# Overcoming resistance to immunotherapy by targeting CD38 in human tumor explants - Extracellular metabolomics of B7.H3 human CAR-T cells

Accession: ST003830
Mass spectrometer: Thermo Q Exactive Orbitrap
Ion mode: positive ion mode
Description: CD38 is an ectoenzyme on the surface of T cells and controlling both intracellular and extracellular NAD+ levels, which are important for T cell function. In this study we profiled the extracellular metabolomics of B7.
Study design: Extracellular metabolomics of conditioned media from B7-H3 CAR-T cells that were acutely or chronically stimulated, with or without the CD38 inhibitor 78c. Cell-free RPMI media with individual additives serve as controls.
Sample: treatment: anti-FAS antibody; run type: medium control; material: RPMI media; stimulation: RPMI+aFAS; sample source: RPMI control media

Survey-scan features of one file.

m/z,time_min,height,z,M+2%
227.126,9.65,3.1e5,-,-
160.061,9.65,3.0e5,-,-
180.087,9.67,2.6e6,-,-
268.093,9.67,1.0e6,-,-
222.043,9.67,2.9e5,-,-
219.098,9.69,5.0e5,-,-
305.098,9.69,5.0e5,-,-
912.865,9.69,4.8e5,-,-
127.039,9.69,3.3e5,-,-
170.093,9.71,1.0e6,-,-
311.095,9.71,4.9e5,-,-
247.165,9.71,4.8e5,-,-
855.685,9.71,4.6e5,-,-
205.118,9.71,3.8e5,-,-
445.193,9.71,3.4e5,-,-
276.196,9.71,2.8e5,-,-
305.146,9.73,2.7e6,1,-
234.077,9.73,1.7e6,-,-
365.106,9.73,1.5e6,1,-
150.014,9.73,1.3e6,-,-
178.071,9.73,9.3e5,-,-
157.074,9.73,9.2e5,-,-
384.115,9.73,8.8e5,-,-
337.172,9.73,5.9e5,-,-
180.062,9.73,4.6e5,-,-
250.051,9.73,4.4e5,-,-
233.062,9.73,4.3e5,-,-
84.064,9.73,3.0e5,-,-
255.044,9.73,2.7e5,-,-
175.119,9.75,2.3e6,1,-
156.070,9.75,6.2e5,-,-
184.027,9.75,5.6e5,-,-
79.043,9.75,4.7e5,-,-
107.047,9.75,3.7e5,-,-
343.190,9.75,3.5e5,-,-
117.066,9.75,2.9e5,-,-
110.057,9.77,2.2e6,-,-
150.076,9.77,1.1e6,-,-
235.129,9.77,2.8e5,-,-
273.065,9.77,2.6e5,-,-
